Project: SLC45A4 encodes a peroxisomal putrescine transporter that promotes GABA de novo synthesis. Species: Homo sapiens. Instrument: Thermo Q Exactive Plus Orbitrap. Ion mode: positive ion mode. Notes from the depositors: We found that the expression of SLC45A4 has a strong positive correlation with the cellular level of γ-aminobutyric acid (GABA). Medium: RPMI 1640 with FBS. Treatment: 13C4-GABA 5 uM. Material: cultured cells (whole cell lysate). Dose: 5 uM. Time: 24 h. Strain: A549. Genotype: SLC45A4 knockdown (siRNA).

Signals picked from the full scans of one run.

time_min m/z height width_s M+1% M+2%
4.00 297.990 3.3e5 33 - -
4.01 199.001 1.4e6 34 - -
4.01 204.995 4.2e5 30 - -
4.02 200.023 1.6e6 42 - -
4.02 199.999 4.2e5 33 - -
4.03 181.028 1.2e7 44 - -
4.03 241.049 9.3e5 43 - -
4.05 222.055 8.4e5 43 - -
4.07 140.002 3.8e6 42 4 -
4.08 165.051 3.0e6 41 4 15
4.08 98.976 2.8e5 43 - -
4.09 554.904 4.6e5 28 20 -
4.09 118.123 4.2e5 11 7 -
4.09 184.003 3.1e5 24 - -
4.26 86.097 3.5e5 17 - -
4.30 132.102 2.1e6 15 7 -
4.30 166.667 6.3e5 53 - -
4.55 159.659 6.4e5 21 19 -
4.70 406.279 1.1e6 96 - -
4.75 132.102 2.8e6 17 - -
4.75 388.211 2.8e5 96 - -
4.80 86.097 6.1e5 19 - -
4.86 220.118 4.7e5 8 10 -
5.01 218.138 3.1e5 12 - -
5.03 150.058 5.6e5 19 6 -
5.06 141.082 3.2e5 18 - -
5.06 157.102 3.1e5 19 - -
5.07 184.003 3.0e5 58 - -
5.09 158.108 3.7e6 19 - -
5.10 134.117 5.0e5 14 7 -
5.14 113.164 7.9e6 9 5 -
5.16 104.107 2.3e6 9 6 -
5.25 224.112 5.1e5 10 9 -
5.30 118.086 1.8e6 11 6 -
5.33 130.159 3.8e5 8 10 -
5.42 118.123 4.1e5 105 - -
5.43 113.164 1.6e7 5 5 -
5.43 104.107 4.5e6 5 6 -
5.43 112.157 4.9e5 5 - -
5.45 262.981 3.0e5 28 8 -
5.45 182.081 7.5e5 10 11 -
5.46 151.096 6.0e5 240 - -
5.47 168.123 3.2e5 240 - -
5.58 338.967 2.8e5 21 - -
5.58 158.012 7.9e5 42 - -
5.59 222.004 1.1e6 41 7 -
5.59 185.021 3.6e5 49 - -
5.60 144.982 4.7e5 117 - -
5.61 222.054 9.4e5 48 9 -
5.62 181.028 1.5e7 50 - -
5.62 199.001 1.6e6 52 - -
5.62 297.990 5.0e5 20 - -
5.63 140.002 5.2e6 50 - -
5.64 137.071 7.3e6 6 8 -
5.64 200.996 6.8e5 51 - -
5.65 241.049 1.9e6 42 - -
5.65 182.031 1.0e6 50 5 -
5.65 206.077 3.3e5 43 - -
5.68 118.086 1.3e6 12 - -
5.72 100.076 5.4e5 156 - -
5.75 246.021 7.4e5 12 - -
5.76 126.022 9.1e6 10 2 5
5.77 148.004 4.4e5 10 - -
5.77 143.048 3.7e5 10 - -
5.77 251.036 3.0e5 8 - -
5.80 204.995 7.7e5 33 6 -
5.80 204.123 6.3e5 8 10 -
5.87 167.048 8.6e5 44 - -
5.88 165.051 5.8e6 46 - -
5.89 200.023 3.5e6 45 7 -
5.90 166.051 6.6e5 45 12 -
5.90 225.071 6.1e5 39 - -
5.91 146.117 2.8e5 50 9 -
5.91 134.091 7.2e5 4 - -
5.92 184.045 8.5e5 39 - -
5.93 131.118 5.1e5 20 - -
5.93 139.113 3.4e5 4 - -
5.94 133.085 4.7e5 6 - -
5.95 134.091 8.4e5 3 - -
5.95 98.976 4.0e5 50 - -
5.95 139.113 3.5e5 7 - -
5.95 132.078 3.3e5 11 - -
5.95 136.103 5.6e7 11 6 -
5.95 135.097 2.8e6 11 - -
5.95 135.106 6.7e5 11 - -
5.96 124.024 4.3e5 43 - -
5.98 134.091 7.5e5 5 - -
5.98 194.156 5.5e5 9 9 -
6.00 223.191 4.8e5 7 - -
6.01 165.138 1.2e7 9 8 -
6.01 199.999 6.7e5 50 8 -
6.01 164.132 6.5e5 9 - -
6.01 124.112 3.4e7 8 6 -
6.01 116.071 1.6e7 9 6 -
6.01 123.105 1.9e6 8 - -
6.01 106.086 9.3e5 9 5 -
6.01 123.115 3.8e5 8 - -
6.02 78.107 1.4e6 8 6 -
6.03 158.085 1.0e6 6 5 -
6.04 187.120 3.0e5 6 - -
6.04 216.116 1.2e6 4 - -
6.05 239.105 4.8e5 7 - -
6.05 261.087 4.0e5 4 8 -
6.05 276.125 9.9e5 7 - -
6.05 352.123 3.2e5 8 - -
6.05 333.128 3.0e5 8 - -
6.06 292.102 1.5e6 8 3 3
6.06 122.081 6.0e5 27 - -
6.06 485.229 4.7e5 6 - -
6.07 277.061 3.1e5 2 - -
6.09 168.154 7.8e5 7 18 -
6.09 174.059 1.6e6 5 6 7
6.11 232.090 1.1e6 5 - -
6.17 138.919 4.1e5 10 - -
6.17 160.901 6.1e5 20 - -
6.17 140.936 2.8e5 7 - -
6.18 176.875 9.7e6 8 1 22
6.18 122.925 1.1e6 7 - -
6.18 278.951 1.1e6 13 15 29
6.18 196.952 9.9e5 19 5 10
6.18 392.905 8.7e5 8 8 22
6.18 231.099 6.6e5 11 11 10
6.18 376.928 5.3e5 9 19 32
6.18 289.140 3.2e5 11 - -
6.18 136.940 4.6e7 7 2 15
6.18 234.917 1.4e7 6 4 22
6.18 265.111 7.0e6 10 13 4
6.18 94.930 6.9e6 9 - -
6.18 166.667 3.9e6 5 22 -
6.18 332.893 2.6e6 5 7 29
6.18 294.929 2.2e6 10 7 15
6.18 399.177 1.3e6 15 - -
6.18 218.943 1.2e6 8 5 -
6.18 96.928 1.1e6 9 - -
6.18 290.883 6.8e5 5 6 29
6.18 270.046 6.8e5 6 - -
6.18 277.083 5.4e5 9 17 8
6.18 330.067 4.1e5 6 - -
6.18 159.185 3.7e5 12 - -
6.18 316.919 3.4e5 6 - -
6.18 353.078 3.1e5 10 23 -
6.18 274.852 3.1e5 6 - -
6.18 107.120 3.1e5 11 - -
6.18 334.873 3.0e5 5 - -
6.18 350.895 2.9e5 13 - -
6.19 100.112 1.5e6 19 7 -
6.19 189.052 1.0e6 12 - -
6.19 174.149 9.6e5 5 10 -
6.19 120.966 5.6e5 14 - -
6.19 79.990 4.5e5 9 - -
6.19 237.978 1.0e6 18 7 -
6.19 220.901 4.0e5 6 - -
6.19 232.841 3.7e5 10 - -
6.19 315.083 3.6e5 13 14 -
6.20 233.078 6.2e5 12 10 -
6.20 276.831 4.2e5 10 - -
6.20 381.109 4.1e5 11 23 -
6.21 376.787 3.1e5 9 - -
6.21 122.071 5.8e5 10 - -
6.22 114.128 9.5e5 15 - -
6.24 203.094 4.7e6 5 8 7
6.29 164.132 1.3e6 8 - -
6.30 165.138 2.4e7 8 8 -
6.30 146.165 4.1e6 36 8 -
6.31 187.191 2.8e5 34 - -
6.31 203.223 1.5e6 34 - -
6.42 144.982 3.1e5 15 - -
6.44 406.279 3.6e5 9 25 -
6.44 193.143 3.1e5 14 - -
6.45 158.025 3.1e5 5 - -
6.46 195.122 4.7e5 13 - -
6.46 151.096 4.1e5 12 7 -
6.46 122.081 3.3e5 16 - -
6.47 120.070 2.3e7 5 0 -
6.47 121.073 5.2e5 5 - -
6.47 119.066 3.7e5 5 - -
6.48 278.955 4.2e5 3 - -
6.48 118.086 3.3e5 16 - -
6.50 78.956 3.1e5 4 - -
6.51 222.004 2.6e6 5 6 -
6.51 180.978 1.4e6 5 - -
6.51 144.927 1.2e6 3 - -
6.51 206.027 6.3e5 5 - -
6.51 120.966 1.3e6 4 - -
6.51 168.946 1.1e6 3 - -
6.51 215.125 7.2e5 4 10 -
6.51 296.918 4.3e5 3 - -
6.51 302.973 4.0e5 3 - -
6.52 262.981 3.2e6 6 - -
6.52 202.969 2.4e6 4 4 8
6.52 247.003 1.4e6 5 12 15
6.52 168.154 1.2e6 1 - -
6.52 173.078 1.2e6 3 7 -
6.52 234.917 1.0e6 3 - -
6.52 196.619 9.3e5 2 - -
6.52 261.109 6.6e5 4 16 -
6.52 217.104 5.9e5 3 8 -
6.52 242.961 5.2e5 3 - -
6.52 318.899 4.1e5 3 - -
6.52 274.909 3.7e5 2 - -
